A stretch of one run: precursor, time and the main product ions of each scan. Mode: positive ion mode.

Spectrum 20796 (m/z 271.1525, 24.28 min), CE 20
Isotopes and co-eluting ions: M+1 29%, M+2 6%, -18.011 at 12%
strong (>30%): 44.0375 55.0656 55.9369 57.0700 150.9325 176.9610
medium (5-30%): 175.2153

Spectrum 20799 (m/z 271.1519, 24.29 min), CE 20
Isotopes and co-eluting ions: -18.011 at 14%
strong (>30%): 43.0177 55.9337 57.0721 185.9500 224.2036 255.2531

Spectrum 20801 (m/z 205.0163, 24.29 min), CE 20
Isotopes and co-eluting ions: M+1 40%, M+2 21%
strong (>30%): 67.0518 167.9751
medium (5-30%): 134.3690

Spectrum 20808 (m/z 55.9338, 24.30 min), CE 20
strong (>30%): 55.9346
medium (5-30%): 46.3946

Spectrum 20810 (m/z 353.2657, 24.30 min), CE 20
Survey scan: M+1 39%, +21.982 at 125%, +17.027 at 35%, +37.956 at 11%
strong (>30%): 43.0578 45.0344 71.0836 150.9689 174.8994
medium (5-30%): 45.0413 165.0926 204.9940 297.8220

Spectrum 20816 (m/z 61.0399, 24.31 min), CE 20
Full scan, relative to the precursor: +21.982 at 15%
strong (>30%): 53.9507

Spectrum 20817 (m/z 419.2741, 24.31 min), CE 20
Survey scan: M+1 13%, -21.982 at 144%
strong (>30%): 60.0525 71.0851 328.9217 371.9429 419.2736
medium (5-30%): 57.9281 104.9477 131.0520 347.9145 391.0860

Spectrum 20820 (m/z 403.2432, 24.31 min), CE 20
strong (>30%): 403.2451
medium (5-30%): 206.8570 260.9389 277.0175 287.8491 393.1526

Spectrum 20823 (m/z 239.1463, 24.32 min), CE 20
strong (>30%): 45.0330
weak (<5%): 41.4852 85.1133 141.8004

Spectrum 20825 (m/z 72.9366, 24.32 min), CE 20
strong (>30%): 55.9337 72.9370
medium (5-30%): 58.6866

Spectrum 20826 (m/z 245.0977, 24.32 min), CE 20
strong (>30%): 41.0468 109.1018 156.9615 189.0690
medium (5-30%): 172.9467

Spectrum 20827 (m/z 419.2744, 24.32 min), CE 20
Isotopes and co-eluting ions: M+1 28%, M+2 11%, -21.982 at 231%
strong (>30%): 149.0213 302.1545 316.8511 419.2726
medium (5-30%): 44.9501 83.9515 261.2163 280.2786 355.6778

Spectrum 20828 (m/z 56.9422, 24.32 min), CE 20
strong (>30%): 56.9641

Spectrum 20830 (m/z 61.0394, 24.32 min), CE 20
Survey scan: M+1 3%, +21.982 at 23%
strong (>30%): 43.9827

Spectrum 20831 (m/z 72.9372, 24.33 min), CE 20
strong (>30%): 55.9346 55.9473
medium (5-30%): 66.7251 66.8176

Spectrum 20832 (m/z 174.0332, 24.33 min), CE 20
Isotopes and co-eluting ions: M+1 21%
strong (>30%): 100.9545 116.9814

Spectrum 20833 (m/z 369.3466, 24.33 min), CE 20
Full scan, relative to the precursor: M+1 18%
strong (>30%): 44.0131 61.0393 85.1019 147.1164 183.1001
medium (5-30%): 87.0205 256.0196

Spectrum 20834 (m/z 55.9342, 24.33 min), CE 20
strong (>30%): 55.9340

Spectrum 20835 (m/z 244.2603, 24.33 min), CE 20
strong (>30%): 43.0568 71.0853 95.0838 118.9426 128.8946 184.9505 244.2625
medium (5-30%): 56.0545 128.0238

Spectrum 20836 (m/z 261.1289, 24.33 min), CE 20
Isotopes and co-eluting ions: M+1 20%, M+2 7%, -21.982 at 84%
strong (>30%): 53.9403 117.9337 147.1160 161.0121 261.1261
medium (5-30%): 135.9844

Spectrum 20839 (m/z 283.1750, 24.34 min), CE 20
strong (>30%): 45.0339 57.0689
medium (5-30%): 43.0546 45.6661 45.9146 59.1088 73.0286 78.4179 134.5440 175.2694 198.1883 205.0723 247.2346 279.8578

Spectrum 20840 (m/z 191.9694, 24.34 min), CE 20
strong (>30%): 55.9344 149.0474
medium (5-30%): 99.0981 102.1822 181.3091

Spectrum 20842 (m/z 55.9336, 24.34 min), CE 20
strong (>30%): 55.9335
medium (5-30%): 53.8354

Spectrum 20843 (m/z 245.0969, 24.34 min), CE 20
strong (>30%): 41.7084 57.0686 58.0645 132.9014 166.9825
medium (5-30%): 43.6841 57.5460 61.3728 92.3545 245.0972

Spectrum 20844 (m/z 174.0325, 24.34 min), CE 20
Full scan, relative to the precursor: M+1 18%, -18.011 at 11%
strong (>30%): 63.0017

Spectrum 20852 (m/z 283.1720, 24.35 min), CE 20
strong (>30%): 45.0338
medium (5-30%): 43.0188 55.0105 55.0529 73.0284 83.0483 109.0974 112.0250 121.0985 184.1673
weak (<5%): 48.1953 170.7585 201.2710 280.8631

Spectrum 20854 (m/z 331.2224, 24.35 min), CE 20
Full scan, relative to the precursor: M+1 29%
strong (>30%): 132.9029 331.2203
medium (5-30%): 57.0689 105.9254 165.9012 168.9236 174.0315 175.9759 190.9984 196.9465 223.9420 239.2328 241.9586 289.0071

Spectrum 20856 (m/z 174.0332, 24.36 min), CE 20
strong (>30%): 44.0493
medium (5-30%): 89.7033 124.6160 160.9905

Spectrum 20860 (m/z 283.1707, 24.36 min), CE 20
strong (>30%): 45.0331 55.0527 57.0701 83.0841
medium (5-30%): 46.8140 115.8589 266.2445 277.3184

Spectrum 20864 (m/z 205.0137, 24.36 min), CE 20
strong (>30%): 70.9579 187.0188
medium (5-30%): 91.4865 103.6011 110.9980 118.5507

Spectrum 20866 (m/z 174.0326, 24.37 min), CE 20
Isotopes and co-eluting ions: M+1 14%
strong (>30%): 63.0025
medium (5-30%): 79.1503 138.8364 162.7823

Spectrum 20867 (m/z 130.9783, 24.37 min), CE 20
strong (>30%): 71.9516 72.9375
medium (5-30%): 42.2480 81.7342

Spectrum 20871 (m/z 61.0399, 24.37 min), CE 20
strong (>30%): 44.9777

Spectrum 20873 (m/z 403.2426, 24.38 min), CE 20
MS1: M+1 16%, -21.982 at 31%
strong (>30%): 89.0587 190.9841 269.8594 281.8936 403.2466
medium (5-30%): 158.9588

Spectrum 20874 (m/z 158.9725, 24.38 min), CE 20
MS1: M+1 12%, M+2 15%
strong (>30%): 55.9337 55.9814 56.9411
medium (5-30%): 70.9566 72.9366 95.9043

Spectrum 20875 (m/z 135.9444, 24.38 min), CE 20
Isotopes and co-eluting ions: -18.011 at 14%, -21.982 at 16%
strong (>30%): 44.3117 114.1279

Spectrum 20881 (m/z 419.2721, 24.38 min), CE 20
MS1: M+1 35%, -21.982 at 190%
strong (>30%): 65.9060 151.1118 179.0685 321.2392

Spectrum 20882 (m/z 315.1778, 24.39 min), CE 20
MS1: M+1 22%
strong (>30%): 44.1956 69.1110 96.5951 106.1247 194.9163

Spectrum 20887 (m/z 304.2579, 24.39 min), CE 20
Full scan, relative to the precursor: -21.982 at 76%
strong (>30%): 163.0271 181.0452 184.8972 198.9298
medium (5-30%): 144.9735 214.9090 284.9448

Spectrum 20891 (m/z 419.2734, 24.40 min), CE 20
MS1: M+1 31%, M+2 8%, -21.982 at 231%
strong (>30%): 43.0529 419.2728
medium (5-30%): 58.9675 201.0615 284.7060 311.9353 319.9137 347.8894 402.9143

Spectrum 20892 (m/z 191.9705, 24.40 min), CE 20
strong (>30%): 55.9336

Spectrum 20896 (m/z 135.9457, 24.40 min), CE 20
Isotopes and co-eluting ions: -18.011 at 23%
strong (>30%): 71.0358

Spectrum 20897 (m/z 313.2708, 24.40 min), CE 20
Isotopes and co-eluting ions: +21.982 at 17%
strong (>30%): 263.9164

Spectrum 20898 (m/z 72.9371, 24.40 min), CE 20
strong (>30%): 55.9337 57.9338

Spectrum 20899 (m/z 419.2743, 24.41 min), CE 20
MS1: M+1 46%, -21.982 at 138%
strong (>30%): 43.0536 312.3019 362.8729 419.2706
medium (5-30%): 231.7374 236.0497 261.0182 385.0886

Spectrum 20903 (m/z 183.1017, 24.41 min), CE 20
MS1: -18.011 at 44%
strong (>30%): 57.0342 87.9410
medium (5-30%): 61.7255 102.2855 171.1490

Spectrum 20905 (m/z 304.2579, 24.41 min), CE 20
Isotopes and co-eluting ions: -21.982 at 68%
strong (>30%): 75.4677 82.1895 200.4218

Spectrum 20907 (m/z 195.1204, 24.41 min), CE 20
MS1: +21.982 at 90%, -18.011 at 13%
strong (>30%): 45.0331
medium (5-30%): 45.0481 53.0388 58.9420

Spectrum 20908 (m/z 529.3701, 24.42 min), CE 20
strong (>30%): 45.0326 71.0850
medium (5-30%): 76.0806 98.1304 316.1758

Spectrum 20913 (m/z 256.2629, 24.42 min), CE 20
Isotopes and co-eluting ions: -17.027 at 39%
strong (>30%): 41.0391 85.1043 119.9666 256.2591
medium (5-30%): 42.0133 129.8779 134.9892 144.8751 250.0842

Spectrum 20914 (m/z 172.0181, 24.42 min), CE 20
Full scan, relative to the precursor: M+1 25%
strong (>30%): 148.7370

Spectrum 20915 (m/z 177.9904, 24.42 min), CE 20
strong (>30%): 46.6669 93.9655

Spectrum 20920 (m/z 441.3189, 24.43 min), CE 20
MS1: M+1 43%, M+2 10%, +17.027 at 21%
strong (>30%): 55.9336 57.0695 315.1801 419.8919
medium (5-30%): 133.0847 318.8997 324.2298 361.9657

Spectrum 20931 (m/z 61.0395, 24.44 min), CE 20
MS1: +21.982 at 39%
strong (>30%): 43.9836

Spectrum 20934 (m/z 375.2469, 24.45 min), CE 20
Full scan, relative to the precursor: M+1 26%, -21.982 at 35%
strong (>30%): 375.2458
medium (5-30%): 71.0858 145.8377 169.9134 281.7066 287.1136 296.9733 300.9740

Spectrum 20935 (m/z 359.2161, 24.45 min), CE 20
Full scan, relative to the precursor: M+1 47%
strong (>30%): 55.0544 112.0237 165.0924 359.2179
medium (5-30%): 179.0031 290.9563

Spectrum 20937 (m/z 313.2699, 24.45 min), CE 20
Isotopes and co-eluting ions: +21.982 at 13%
strong (>30%): 61.0397 120.9530
medium (5-30%): 247.0709 313.2664

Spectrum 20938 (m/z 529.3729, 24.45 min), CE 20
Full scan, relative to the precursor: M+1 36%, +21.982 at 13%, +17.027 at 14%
strong (>30%): 45.0339 263.9282 295.1914 323.8438 412.8293
medium (5-30%): 273.3204 290.7633 485.9733

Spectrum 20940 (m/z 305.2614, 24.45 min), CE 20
strong (>30%): 71.9287 175.9529 225.8652
medium (5-30%): 42.0266

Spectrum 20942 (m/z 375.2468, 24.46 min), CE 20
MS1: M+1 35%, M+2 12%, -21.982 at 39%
strong (>30%): 375.2478
weak (<5%): 40.2973 41.8078 65.7555 134.2524 311.4275

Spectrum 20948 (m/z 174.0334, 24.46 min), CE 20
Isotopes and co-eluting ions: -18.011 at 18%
strong (>30%): 74.7131 92.1129 121.0175

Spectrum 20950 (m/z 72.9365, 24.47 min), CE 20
strong (>30%): 55.9339 72.9357
medium (5-30%): 68.2513

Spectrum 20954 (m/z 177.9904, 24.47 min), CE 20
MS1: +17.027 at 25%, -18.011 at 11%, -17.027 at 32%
strong (>30%): 55.9341 56.9653 122.9725
medium (5-30%): 137.6426 154.5510 175.7358

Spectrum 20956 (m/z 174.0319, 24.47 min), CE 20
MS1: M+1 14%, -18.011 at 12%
strong (>30%): 78.0120 112.8471 150.9687

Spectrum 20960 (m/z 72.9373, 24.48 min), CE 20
strong (>30%): 49.9081

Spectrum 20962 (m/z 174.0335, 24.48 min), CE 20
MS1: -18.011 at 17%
strong (>30%): 55.9346
medium (5-30%): 50.1215 94.6356 105.2845 136.3439

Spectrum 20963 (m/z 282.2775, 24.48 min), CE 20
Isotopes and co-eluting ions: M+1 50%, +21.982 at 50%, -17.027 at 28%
strong (>30%): 45.0334 53.0371 55.0548 85.0622 125.9373
medium (5-30%): 67.0558 71.0835 83.0871 85.9447 135.0791 162.9686 240.2655

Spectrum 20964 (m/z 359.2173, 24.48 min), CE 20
strong (>30%): 130.9226 165.9657 168.9897 207.9392
medium (5-30%): 86.0249 89.9863 130.1431 326.7672

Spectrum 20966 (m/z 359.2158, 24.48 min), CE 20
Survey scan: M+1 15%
strong (>30%): 96.0889 359.2181
medium (5-30%): 177.9100 190.8747 301.9078
weak (<5%): 55.0600 103.0691 300.7096

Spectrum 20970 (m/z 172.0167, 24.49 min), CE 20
strong (>30%): 46.0646 55.9343 58.0636
medium (5-30%): 59.0532

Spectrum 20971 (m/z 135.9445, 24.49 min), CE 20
strong (>30%): 112.8420 124.7529

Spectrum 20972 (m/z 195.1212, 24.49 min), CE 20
strong (>30%): 45.0328
medium (5-30%): 98.9854 120.9621 152.9734

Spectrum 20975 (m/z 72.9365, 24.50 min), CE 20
strong (>30%): 55.9330
medium (5-30%): 58.1401

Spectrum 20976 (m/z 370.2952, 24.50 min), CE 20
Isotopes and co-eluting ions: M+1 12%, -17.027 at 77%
strong (>30%): 54.0399 59.0341 121.0638 216.1849 227.1309 228.1674 233.0689 259.2399 283.2624 299.1425
medium (5-30%): 254.7989

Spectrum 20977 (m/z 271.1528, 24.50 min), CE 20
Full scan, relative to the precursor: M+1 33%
strong (>30%): 40.9603 194.9381 254.2438
medium (5-30%): 204.8669

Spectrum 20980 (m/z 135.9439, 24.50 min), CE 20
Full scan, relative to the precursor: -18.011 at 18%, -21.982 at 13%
strong (>30%): 51.2741

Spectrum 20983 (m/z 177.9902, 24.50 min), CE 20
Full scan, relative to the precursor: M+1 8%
strong (>30%): 55.9353 57.0270 71.9287
medium (5-30%): 65.0649 148.9710 150.0144

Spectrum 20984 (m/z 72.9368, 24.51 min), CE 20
strong (>30%): 55.9340
medium (5-30%): 69.4131

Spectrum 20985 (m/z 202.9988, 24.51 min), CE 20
strong (>30%): 56.9410

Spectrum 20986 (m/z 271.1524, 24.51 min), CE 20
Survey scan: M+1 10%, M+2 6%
strong (>30%): 43.0168 43.0546 55.9337 57.0700 166.0734 168.9231 254.2444

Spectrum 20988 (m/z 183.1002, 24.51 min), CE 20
strong (>30%): 45.0344 97.0063
medium (5-30%): 100.9435 175.8150

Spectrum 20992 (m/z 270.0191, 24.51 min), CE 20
strong (>30%): 45.0350 55.9333 106.9406 177.0093 178.9196
medium (5-30%): 73.0864 190.8622 244.0759 254.3174

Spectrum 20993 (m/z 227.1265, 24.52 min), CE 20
strong (>30%): 45.0325

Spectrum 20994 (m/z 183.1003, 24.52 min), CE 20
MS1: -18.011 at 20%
strong (>30%): 41.6555 47.3588 67.0426 85.8034 96.0798

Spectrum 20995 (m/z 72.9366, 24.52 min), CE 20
strong (>30%): 55.9342
medium (5-30%): 56.5464 61.7897 64.4442

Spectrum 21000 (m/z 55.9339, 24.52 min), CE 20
strong (>30%): 55.9343

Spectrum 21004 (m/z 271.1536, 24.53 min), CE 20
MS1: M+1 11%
strong (>30%): 45.0344 55.0533 71.0835 130.9781 254.2472
medium (5-30%): 82.1097 220.2318

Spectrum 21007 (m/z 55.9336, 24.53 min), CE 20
strong (>30%): 55.9341

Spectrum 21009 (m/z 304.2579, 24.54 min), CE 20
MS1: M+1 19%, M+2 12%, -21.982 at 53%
strong (>30%): 43.0527 128.0017 133.9650 266.9581
medium (5-30%): 100.8962 248.9967

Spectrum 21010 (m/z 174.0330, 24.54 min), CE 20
strong (>30%): 111.2200

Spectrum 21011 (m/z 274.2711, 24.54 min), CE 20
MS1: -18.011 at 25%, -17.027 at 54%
strong (>30%): 53.9378 107.9508 129.0662 138.9627
medium (5-30%): 195.1813 219.2067 237.9224

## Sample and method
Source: Homo sapiens
Mass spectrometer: Bruker TIMS tof MS
Material: urine
Extract: FASP residue (concentrate)
Sample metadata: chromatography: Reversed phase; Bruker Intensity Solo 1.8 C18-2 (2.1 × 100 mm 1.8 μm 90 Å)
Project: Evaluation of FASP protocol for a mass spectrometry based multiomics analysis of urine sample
